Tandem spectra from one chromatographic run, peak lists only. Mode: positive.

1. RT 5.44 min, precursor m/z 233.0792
m/z            интенсивность
-----------------------------
233.0762       100
215.0211       3
211.9977       3
210.9497       2
209.0629       10
205.0114       5
201.0031       3
197.0074       5
193.1084       3
189.1124       3
165.0527       3
155.0361       3
154.8986       3
136.0346       3
134.0755       4
105.0333       13
102.9734       3

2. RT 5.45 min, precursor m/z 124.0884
m/z            интенсивность
-----------------------------
124.0876       100
97.1011        3
84.0512        4
81.0367        3

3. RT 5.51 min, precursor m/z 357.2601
m/z            интенсивность
-----------------------------
357.2651       100
355.2859       35
355.1313       7
354.2448       4
347.4209       17
342.2626       5
338.2773       5
332.9303       6
315.8875       4
301.1423       4
296.9514       4
283.0390       6
274.0573       4
267.1860       3
265.2639       7
262.0520       5
262.0220       5
239.0999       4
222.0857       4
209.0495       5
207.1507       3
205.0127       7
166.0851       5
163.0743       38
157.9389       4
123.9930       5
113.0695       8
105.0317       13
93.0627        6

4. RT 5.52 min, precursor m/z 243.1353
m/z            интенсивность
-----------------------------
243.1358       100
238.9629       10
234.9850       7
231.7454       9
217.0844       7
215.0234       13
207.0200       5
204.0489       8
202.1342       6
201.1136       9
201.0043       6
198.1254       5
196.9785       8
187.0962       6
186.1033       11
184.1132       11
178.9773       7
175.0277       6
174.0906       9
173.0799       5
170.0578       6
147.0553       9
134.9877       7
114.9664       5
95.0202        7
93.0720        7

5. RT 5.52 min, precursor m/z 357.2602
m/z            интенсивность
-----------------------------
357.2607       100
355.2771       31
346.9975       4
345.1151       7
337.1927       4
328.1772       5
325.1303       5
321.0802       6
313.1820       4
295.2118       6
295.0844       5
290.8872       5
286.1224       6
274.9340       5
266.9963       5
256.8934       7
246.0302       4
243.9454       10
238.9814       5
236.9464       5
233.0803       6
229.0728       5
226.0280       6
208.1075       4
204.0178       5
199.0816       6
197.1935       4
197.1374       4
195.9598       5
177.0831       6
174.9055       5
173.9572       6
163.0769       29
133.9701       4
105.0336       4
90.9752        4

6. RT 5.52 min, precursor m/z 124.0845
m/z            интенсивность
-----------------------------
124.0868       100
113.9610       8
83.0638        5

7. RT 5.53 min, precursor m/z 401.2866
m/z            интенсивность
-----------------------------
401.2878       100
399.3080       17
399.0871       6
398.6841       4
393.2067       4
387.9995       7
382.0181       4
378.0032       15
369.2745       4
369.0163       10
367.9971       13
367.0028       9
366.0111       5
363.0550       4
345.9873       5
333.9483       4
332.9370       4
312.1911       6
291.0087       4
247.9305       5
246.9313       4
245.9410       5
218.1268       4
217.8929       4
215.0232       6
212.8863       4
196.9855       5
185.9509       6
177.0212       5
158.1573       4
150.0617       7
149.0270       4
133.9690       9
126.9670       4
115.9561       8
74.9348        4

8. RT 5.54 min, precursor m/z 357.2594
m/z            интенсивность
-----------------------------
357.2604       100
355.2792       45
349.3731       4
341.2137       4
339.2475       5
337.7118       8
327.2307       4
324.2256       3
311.1810       4
303.8610       8
299.1096       3
298.9648       3
295.1349       4
291.0823       4
287.9426       5
278.2130       3
269.9450       3
267.0540       3
261.0605       3
252.0334       5
247.1164       4
245.1014       4
241.1133       4
221.9354       3
209.1210       7
179.0182       4
169.0693       5
164.0783       4
163.0744       56
158.0038       4
149.0208       4
148.1504       4
127.1113       4
105.0284       7
87.0941        6

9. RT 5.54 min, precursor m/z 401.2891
m/z            интенсивность
-----------------------------
401.2872       100
399.3077       47
399.2390       6
399.0744       17
391.0354       11
377.9987       13
376.9975       7
376.6915       5
373.0735       6
369.0173       6
357.0000       6
351.9614       7
350.6581       6
341.0532       5
340.2399       9
327.1869       6
308.0804       5
292.9824       6
285.9818       14
283.0918       5
271.0831       6
267.0538       5
265.1634       8
264.0838       8
262.0610       6
229.9228       6
229.0814       8
151.9832       26
150.0558       5
149.0549       6
143.0195       7
133.9699       11
131.9725       9
115.9626       14
105.0344       11
90.0571        5

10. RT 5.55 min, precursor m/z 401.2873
m/z            интенсивность
-----------------------------
401.2867       100
399.3098       19
399.0811       5
394.6771       4
391.0246       6
387.0047       3
384.0235       3
382.0335       5
378.9005       3
378.0171       5
377.9928       6
377.0016       6
376.9341       4
376.2449       3
368.2495       4
368.0073       4
357.9828       4
356.9951       8
348.1063       4
337.1426       3
325.3515       3
309.9522       4
263.9524       4
243.9337       3
238.9999       3
220.9450       3
215.0369       4
199.0673       4
199.0331       4
188.1210       4
163.0794       7
151.9802       5
133.9683       8
108.9567       3
93.0709        3
80.9462        3

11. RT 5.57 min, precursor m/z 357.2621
m/z            интенсивность
-----------------------------
357.2589       100
355.2800       39
355.2225       8
350.3375       7
338.3213       4
307.0391       6
282.9017       4
282.7323       3
250.0110       6
246.9862       5
227.1046       3
222.1195       7
197.0151       4
194.9617       5
186.9160       4
165.0882       4
163.0747       54
133.0662       6
133.0219       6
109.0996       6
105.0357       12

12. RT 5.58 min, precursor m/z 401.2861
m/z            интенсивность
-----------------------------
401.2881       100
399.3102       51
399.1878       6
399.0858       5
392.0376       8
389.0923       8
387.8245       6
383.3426       5
383.2642       7
377.0156       14
373.9663       8
366.9990       10
366.0128       10
356.9977       19
348.1217       12
346.9921       7
336.9936       11
334.9489       5
331.9503       6
296.9821       10
271.0795       5
268.0349       7
265.9470       5
261.1847       5
247.9342       9
245.9403       7
244.9295       5
237.0256       6
215.0232       11
207.9395       8
200.8682       7
191.0689       5
149.0598       18
133.9678       15
131.9705       6
117.9956       6

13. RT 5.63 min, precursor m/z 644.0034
m/z            интенсивность
-----------------------------
644.0054       100
642.3653       7
623.0219       7
622.0281       9
621.0787       5
611.0704       6
609.8811       5
597.2734       6
568.2043       7
552.6325       7
539.1459       5
538.1528       6
503.0609       5
466.0150       7
458.9478       5
414.0306       6
395.7035       6
391.0787       6
376.9712       5
337.1013       5
331.1125       5
329.0988       7
327.1276       5
326.2725       5
315.0961       5
305.9002       5
302.9968       5
285.9564       9
277.1949       8
246.9179       5
235.0188       8
217.1942       6
160.9912       5
153.0634       9
149.0610       19
137.0970       5

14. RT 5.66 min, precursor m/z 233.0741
m/z            интенсивность
-----------------------------
217.0786       85
215.0239       100
210.9545       63
204.1091       49
197.0119       90
194.9497       61
192.9827       66
191.1034       56
187.1116       59
176.1048       56
175.0860       54
175.0314       56
173.0667       41
166.9864       54
165.0039       68
163.0668       49
151.1059       44
143.0354       93
106.0313       61
105.0309       68
104.0044       61
97.9996        73

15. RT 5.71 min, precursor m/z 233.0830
m/z            интенсивность
-----------------------------
224.9411       37
218.0698       45
215.0210       25
213.0328       43
197.8895       28
196.9848       28
192.1265       46
191.0962       42
189.0386       34
187.1421       30
176.0336       33
151.1469       42
128.0665       25
105.0333       100
93.0678        30

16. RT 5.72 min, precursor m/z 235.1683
m/z            интенсивность
-----------------------------
235.1671       100
224.0526       5
221.0159       4
218.1130       5
216.1786       4
215.0150       4
212.9865       7
206.0473       5
201.1226       6
192.9472       7
182.0819       6
179.1070       21
174.9816       7
160.0365       4

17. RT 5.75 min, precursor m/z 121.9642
m/z            интенсивность
-----------------------------
121.9660       100
120.0106       6
113.9645       8
111.9687       7
108.9559       13
106.0666       12
79.0539        9

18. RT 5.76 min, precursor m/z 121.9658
m/z            интенсивность
-----------------------------
121.9658       100
113.9613       6
110.0247       8
99.9444        8
79.0524        7

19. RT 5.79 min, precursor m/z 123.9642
m/z            интенсивность
-----------------------------
123.9631       100
121.9680       9
113.9604       16
90.9470        12
82.0655        9

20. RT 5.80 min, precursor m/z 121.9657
m/z            интенсивность
-----------------------------
121.9663       100
116.9751       3
113.9639       5
108.9592       2
98.0293        4
98.0185        3
97.9969        3
93.0772        6
79.0540        3

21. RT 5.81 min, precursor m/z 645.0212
m/z            интенсивность
-----------------------------
645.0167       100
643.0545       26
638.7560       18
622.0399       18
596.5613       21
570.2057       24
540.0670       27
495.2938       19
493.1075       20
452.2352       20
439.3816       22
423.9922       35
412.2430       30
409.0484       18
407.0643       24
366.2590       31
366.1442       21
359.0146       19
339.1059       24
337.1025       71
336.9651       23
335.1861       37
334.0941       29
332.2237       19
329.1344       31
327.2559       19
300.8705       21
298.9018       17
261.1059       18
254.2789       17
252.8899       19
224.9906       19
215.0193       24
210.1233       24
135.0040       36
130.9981       23

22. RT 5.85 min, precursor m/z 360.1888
m/z            интенсивность
-----------------------------
346.3586       4
343.2582       4
326.9055       7
322.0670       5
313.9397       5
312.1182       4
300.9698       8
269.1206       5
264.9838       5
257.0306       6
251.0734       4
250.9768       8
243.9359       4
195.0204       4
175.1109       4
164.0782       11
163.0749       100
158.9245       4
149.0612       5
147.1208       6
117.0310       5
105.0328       12

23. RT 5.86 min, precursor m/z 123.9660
m/z            интенсивность
-----------------------------
123.9651       100
116.9736       16
113.9612       34
108.9574       13
90.9460        13
84.9598        15
84.0618        18
83.0600        18

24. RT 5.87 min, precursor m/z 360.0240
m/z            интенсивность
-----------------------------
358.2682       10
350.8463       5
342.1645       5
287.2795       5
280.9570       9
275.1492       6
236.9325       4
199.0329       6
198.0721       6
179.0651       6
174.8997       6
164.0744       13
163.0750       100
162.9851       13
149.0518       6
105.0321       23

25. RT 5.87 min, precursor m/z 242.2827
m/z            интенсивность
-----------------------------
242.2806       100
234.1114       6
222.0191       10
217.1945       6
199.0540       5
195.1406       10
195.0210       5
183.1035       10
183.0400       6
163.1121       6
152.0270       8
143.1051       8
125.0354       7
117.9618       10
115.9765       7
107.0864       7
100.1107       8

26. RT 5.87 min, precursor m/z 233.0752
m/z            интенсивность
-----------------------------
233.0762       100
221.0799       9
215.0217       6
209.0667       4
206.9737       7
204.0507       7
197.1156       4
197.0100       6
192.9544       8
191.9427       5
191.0929       7
177.0196       6
170.9943       4
169.0657       7
159.0067       4
145.0867       8
140.9957       6
105.0335       12
89.9098        4
82.0737        5

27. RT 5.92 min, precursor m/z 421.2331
m/z            интенсивность
-----------------------------
421.2287       100
419.2982       6
419.2550       4
414.0504       4
403.0186       6
401.0197       4
378.0021       4
377.9486       4
368.2134       4
361.1371       4
356.1778       5
350.8724       4
346.1150       5
321.1418       4
311.1199       4
293.0871       4
237.0503       4
234.9882       5
233.0594       5
216.9299       6
199.0007       7
193.9357       4
180.9942       15
179.0151       6
168.9715       5
164.9896       5
162.9744       4
160.0072       7
157.0691       4
152.9979       5
146.9823       4
136.0151       4
135.9857       4
133.0856       4
118.0853       5
105.0352       4

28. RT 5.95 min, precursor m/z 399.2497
m/z            интенсивность
-----------------------------
399.2448       80
397.2945       7
397.2536       5
397.2229       7
393.9743       6
378.0003       5
376.9946       17
370.8676       5
367.9431       7
366.9998       16
366.0060       5
348.1024       6
347.9897       5
346.2543       5
343.0681       6
328.0480       5
300.1682       7
299.1603       100
278.0586       5
277.1335       7
247.9303       7
229.1162       5
225.0715       5
222.9198       6
215.0229       6
205.0314       7
199.0717       31
195.0284       5
179.0009       5
149.0616       10
143.0166       12
133.9700       19
125.0076       5
115.9589       14
101.0948       5
83.0971        5

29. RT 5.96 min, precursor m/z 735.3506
m/z            интенсивность
-----------------------------
733.3991       5
661.7534       8
619.9762       4
596.2547       4
563.9801       5
559.5093       6
422.2348       9
422.0906       5
421.2306       100
421.1872       11
421.1228       6
416.9676       4
337.1098       11
275.0907       5
259.1489       5
221.0547       4
177.0916       4
171.0332       6
164.0610       6
146.9697       4

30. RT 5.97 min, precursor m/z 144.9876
m/z            интенсивность
-----------------------------
131.9620       11
123.9672       5
121.9654       100

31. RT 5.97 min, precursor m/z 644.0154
m/z            интенсивность
-----------------------------
644.0112       100
642.2231       7
641.0097       8
605.9874       7
587.9839       19
573.2948       9
569.5664       6
525.2304       6
506.9071       10
502.6867       8
481.1744       7
477.2000       14
469.0247       8
462.0000       10
454.7435       8
406.8342       8
404.9319       11
395.0227       9
383.2180       10
373.0792       7
353.8209       6
338.1002       8
335.1798       9
335.1513       6
332.1517       8
329.1407       6
315.0771       6
300.0887       7
271.0793       7
245.0939       8
232.9948       10
226.9996       7
176.9757       8
158.0744       8
143.1008       7
80.9488        8

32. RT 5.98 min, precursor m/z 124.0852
m/z            интенсивность
-----------------------------
124.0860       100
116.9740       2
113.9606       3

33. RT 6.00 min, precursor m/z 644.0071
m/z            интенсивность
-----------------------------
644.0133       100
633.9448       11
620.9233       7
617.0592       10
599.2234       8
588.4310       7
577.0148       8
567.0262       8
542.5464       8
535.0130       9
531.0594       10
520.9080       7
518.0383       7
511.2730       8
495.2803       8
477.1097       14
440.1021       7
437.1778       7
411.7942       7
391.2385       7
375.8827       10
365.1469       10
338.1092       7
325.0429       8
282.0837       11
271.2617       8
271.1284       11
262.9172       11
256.9958       7
236.9744       16
203.0549       7
188.1102       14
165.0596       9
158.9286       10
125.0083       11
108.0920       9

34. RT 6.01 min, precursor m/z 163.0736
m/z            интенсивность
-----------------------------
163.0768       100
161.0246       5
118.0497       5
112.9815       4
106.0364       11
105.0335       48

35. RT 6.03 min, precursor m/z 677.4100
m/z            интенсивность
-----------------------------
677.4088       13
366.1390       17
365.1355       100
338.1055       6
337.1060       64

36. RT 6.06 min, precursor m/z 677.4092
m/z            интенсивность
-----------------------------
677.4135       18
366.1369       20
365.1358       100
338.1063       9
337.1049       62

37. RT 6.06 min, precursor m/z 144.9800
m/z            интенсивность
-----------------------------
144.9818       25
131.9613       14
121.9657       100

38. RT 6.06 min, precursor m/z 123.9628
m/z            интенсивность
-----------------------------
123.9657       100
114.9482       13
113.9624       21
107.0623       22
100.9510       25

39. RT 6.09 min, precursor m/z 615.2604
m/z            интенсивность
-----------------------------
573.3570       4
558.0213       5
415.9884       5
413.9742       7
407.0515       5
349.9663       4
338.1145       7
337.1039       100
335.1190       4
326.8273       5
274.9368       7
247.9309       15
245.9380       5
161.0510       4

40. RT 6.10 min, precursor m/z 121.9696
m/z            интенсивность
-----------------------------
121.9663       100
119.0287       4
114.9684       4
109.0304       4
99.9469        6
98.9508        4
94.0710        3

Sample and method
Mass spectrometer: impact
Run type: standard
Method: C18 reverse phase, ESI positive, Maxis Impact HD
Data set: Malawi Legume Study
Accession: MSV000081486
